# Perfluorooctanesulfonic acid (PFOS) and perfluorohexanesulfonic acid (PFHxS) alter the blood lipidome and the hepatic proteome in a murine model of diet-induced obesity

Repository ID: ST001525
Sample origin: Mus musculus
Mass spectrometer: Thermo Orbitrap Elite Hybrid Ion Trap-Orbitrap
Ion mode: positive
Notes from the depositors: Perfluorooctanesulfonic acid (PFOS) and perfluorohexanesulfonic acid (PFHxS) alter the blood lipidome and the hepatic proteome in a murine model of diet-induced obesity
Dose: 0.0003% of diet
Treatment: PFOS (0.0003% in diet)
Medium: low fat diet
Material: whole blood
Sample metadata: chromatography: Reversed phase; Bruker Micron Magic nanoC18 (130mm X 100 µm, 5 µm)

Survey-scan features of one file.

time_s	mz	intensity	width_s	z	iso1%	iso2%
2808	508.083	4.4e3	24	-	-	-
2813	953.214	6.1e3	45	-	-	-
2813	802.180	6.0e3	37	-	-	-
2813	1119.280	5.7e3	28	-	-	-
2813	715.087	5.0e3	20	-	-	-
2813	478.997	4.2e3	24	-	-	-
2817	429.547	5.0e3	33	-	-	-
2821	428.390	7.9e3	29	-	-	-
2821	397.117	7.3e3	82	-	-	-
2821	428.553	4.4e3	32	-	-	-
2825	571.184	1.2e4	32	-	-	-
2825	428.478	1.0e4	25	-	-	-
2825	358.048	1.0e4	61	-	-	-
2825	363.250	9.3e3	16	-	-	-
2825	651.573	8.7e3	25	-	-	-
2825	389.112	8.4e3	86	-	-	-
2825	716.227	8.3e3	29	-	-	-
2825	429.613	7.6e3	74	-	-	-
2825	428.661	6.9e3	29	-	-	-
2825	657.137	6.5e3	41	-	-	-
2825	429.563	6.3e3	57	-	-	-
2825	429.542	5.6e3	41	-	-	-
2825	1082.380	5.5e3	24	-	-	-
2825	428.655	5.2e3	25	-	-	-
2825	429.786	5.1e3	20	-	-	-
2825	366.013	5.1e3	21	-	-	-
2825	429.701	4.9e3	94	-	-	-
2825	429.502	4.6e3	28	-	-	-
2825	429.466	4.6e3	29	-	-	-
2825	429.721	4.5e3	41	-	-	-
2825	487.076	4.5e3	45	-	-	-
2825	428.732	4.2e3	33	-	-	-
2829	363.022	1.4e4	37	-	-	-
2829	429.440	8.8e3	37	-	-	-
2829	730.242	8.0e3	20	-	-	-
2829	450.096	5.7e3	25	-	-	-
2829	429.528	5.4e3	25	-	-	-
2829	429.743	5.3e3	57	-	-	-
2829	355.334	5.0e3	37	-	-	-
2829	429.494	4.5e3	53	-	-	-
2829	429.685	4.3e3	29	-	-	-
2829	428.610	4.0e3	57	-	-	-
2829	429.453	3.9e3	118	-	-	-
2833	429.652	7.3e3	57	-	-	-
2833	428.534	6.8e3	25	-	-	-
2833	428.506	5.3e3	49	-	-	-
2833	361.060	4.7e3	41	-	-	-
2837	360.063	1.2e4	70	-	-	-
2837	354.192	7.8e3	37	-	-	-
2837	429.595	6.9e3	37	-	-	-
2854	1010.236	1.0e4	111	-	-	-
2854	1020.217	8.2e3	33	-	-	-
2858	383.141	1.3e4	86	-	-	-
2858	729.159	9.3e3	50	-	-	-
2858	982.277	8.0e3	45	-	-	-
2858	985.254	7.6e3	25	-	-	-
2858	788.109	6.2e3	95	-	-	-
2862	439.203	1.7e4	103	1	36	-
2862	736.541	1.5e4	41	-	-	-
2862	758.220	1.5e4	41	1	64	44
2862	489.091	1.4e4	21	1	40	-
2862	677.175	1.4e4	37	1	48	-
2862	730.140	1.3e4	66	-	-	-
2862	983.254	1.2e4	50	-	-	-
2862	911.254	1.2e4	50	-	-	-
2862	1151.322	1.2e4	54	-	-	-
2862	760.200	1.1e4	37	1	64	-
2862	1084.380	1.0e4	37	-	-	-
2862	971.242	9.6e3	66	-	-	-
2862	633.092	9.3e3	37	-	-	-
2862	417.017	8.5e3	42	-	-	-
2862	762.179	7.6e3	29	-	-	-
2862	588.162	7.6e3	103	-	-	-
2862	383.101	6.7e3	17	-	-	-
2862	638.160	6.0e3	25	-	-	-
2870	417.039	1.8e4	41	-	-	-
2870	552.196	8.0e3	33	-	-	-
2870	735.492	7.7e3	50	-	-	-
2870	567.050	6.5e3	95	-	-	-
2870	1231.419	5.8e3	42	-	-	-
2875	987.209	2.0e4	50	1	77	73
2875	787.602	1.6e4	50	-	-	-
2875	982.254	1.3e4	62	-	-	-
2875	981.276	1.2e4	75	-	-	-
2875	980.276	1.2e4	50	-	-	-
2875	984.253	1.1e4	42	-	-	-
2875	721.201	1.0e4	45	-	-	-
2875	1099.255	9.1e3	50	-	-	-
2875	714.090	8.6e3	37	-	-	-
2875	509.503	8.4e3	61	-	-	-
2875	839.174	6.4e3	37	-	-	-
2875	771.077	6.3e3	41	-	-	-
2875	634.150	5.9e3	37	-	-	-
2879	852.229	2.0e4	62	1	74	80
2879	1299.316	1.7e4	50	-	-	-
2879	1083.381	1.4e4	54	-	-	-
2879	913.191	1.3e4	62	-	-	-
2879	1004.283	1.3e4	74	-	-	-
2879	1295.362	1.2e4	50	1	86	91
2879	1082.380	1.2e4	42	-	-	-
2879	752.194	1.0e4	61	1	56	-
2879	1303.316	1.0e4	54	-	-	-
2879	1294.362	9.2e3	62	-	-	-
2879	1061.226	9.0e3	21	1	81	-
2879	541.175	8.6e3	41	-	-	-
2879	1232.418	7.6e3	50	-	-	-
2879	915.190	7.3e3	74	-	-	-
2879	1076.303	7.0e3	86	-	-	-
2879	809.586	6.9e3	66	-	-	-
2879	814.630	6.6e3	74	-	-	-
2879	1009.362	6.3e3	45	-	-	-
2883	649.666	1.8e4	61	-	-	-
2883	595.584	1.0e4	25	-	-	-
2883	551.503	6.2e3	91	-	-	-
2899	861.180	2.0e4	54	1	42	-
2899	579.534	1.1e4	78	-	-	-
2899	567.573	6.9e3	107	-	-	-
2899	683.006	5.0e3	37	-	-	-
2904	633.109	7.5e3	94	-	-	-
2911	619.136	8.6e3	57	-	-	-
2911	354.544	5.3e3	17	-	-	-
2924	367.336	1.3e4	74	-	-	-
2928	587.162	1.6e4	115	-	-	-
2928	508.083	9.7e3	95	-	-	-
2928	639.160	8.8e3	45	-	-	-
2928	753.612	7.4e3	128	-	-	-
2928	594.601	7.1e3	69	-	-	-
2928	583.120	6.5e3	62	-	-	-
2928	444.104	6.4e3	49	-	-	-
2936	375.102	9.7e3	62	-	-	-
2936	354.609	8.2e3	29	-	-	-
2936	570.387	4.5e3	33	-	-	-
2940	462.948	9.3e3	33	-	-	-
2940	383.101	7.9e3	65	-	-	-
2940	1062.229	5.6e3	41	-	-	-
2940	384.334	4.9e3	53	-	-	-
2944	360.067	9.0e3	25	-	-	-
2944	354.192	8.5e3	66	-	-	-
2944	427.923	8.4e3	41	-	-	-
2944	361.060	6.2e3	82	-	-	-
2944	441.298	4.5e3	37	-	-	-
2948	603.175	7.4e3	74	-	-	-
2948	1303.315	6.1e3	25	-	-	-
2948	405.961	5.7e3	33	-	-	-
2953	653.176	9.5e3	41	-	-	-
2953	1295.362	8.6e3	16	-	-	-
2953	809.587	7.8e3	24	-	-	-
2953	1026.216	7.8e3	25	-	-	-
2953	1338.341	7.5e3	156	-	-	-
2953	767.170	6.8e3	69	-	-	-
2953	787.128	6.4e3	37	-	-	-
2957	383.331	1.5e4	155	-	-	-
2957	633.091	6.3e3	29	-	-	-
2961	397.117	1.6e4	149	-	-	-
2973	625.037	1.8e4	126	-	-	-
2973	404.961	1.7e4	150	-	-	-
2973	490.092	1.5e4	112	-	-	-
2973	368.389	1.3e4	93	-	-	-
2973	535.969	1.2e4	113	-	-	-
2973	671.153	1.1e4	20	-	-	-
2973	421.993	1.1e4	73	-	-	-
2973	493.014	9.6e3	69	-	-	-
2973	429.491	6.5e3	24	-	-	-
2977	478.000	1.7e4	133	-	-	-
2977	363.022	1.7e4	28	-	-	-
2977	401.021	1.3e4	104	-	-	-
2977	566.053	1.2e4	93	-	-	-
2977	1169.274	1.0e4	57	-	-	-
2977	567.050	8.8e3	24	-	-	-
2982	714.091	1.4e4	80	-	-	-
2982	552.019	1.3e4	89	-	-	-
2982	1023.215	1.2e4	72	-	-	-
2982	368.425	9.6e3	73	-	-	-
2982	384.987	8.9e3	24	-	-	-
2985	860.325	1.9e4	39	1	63	-
2985	1024.215	1.6e4	56	1	91	-
2985	508.083	1.4e4	80	-	-	-
2985	488.082	1.3e4	28	-	-	-
2985	507.065	1.3e4	72	-	-	-
2985	463.131	1.3e4	48	-	-	-
2985	536.968	9.5e3	89	-	-	-
2985	457.083	7.7e3	73	-	-	-
2985	428.612	7.3e3	24	-	-	-
2989	435.079	1.7e4	57	-	-	-
2989	640.072	1.6e4	73	-	-	-
2989	582.102	1.5e4	112	-	-	-
2989	1170.276	1.3e4	60	-	-	-
2989	485.151	1.0e4	48	-	-	-
2989	370.355	9.8e3	126	-	-	-
2993	697.058	1.8e4	126	1	68	-
2993	531.102	1.0e4	56	-	-	-
2993	1008.362	1.0e4	69	-	-	-
2997	487.076	1.7e4	112	-	-	-
2997	901.210	1.5e4	40	1	73	-
2997	715.088	1.3e4	32	-	-	-
2997	787.108	1.3e4	68	-	-	-
2997	608.988	1.3e4	97	-	-	-
2997	655.102	1.3e4	35	-	-	-
2997	491.089	1.1e4	44	-	-	-
3001	1333.344	2.0e4	56	1	125	-
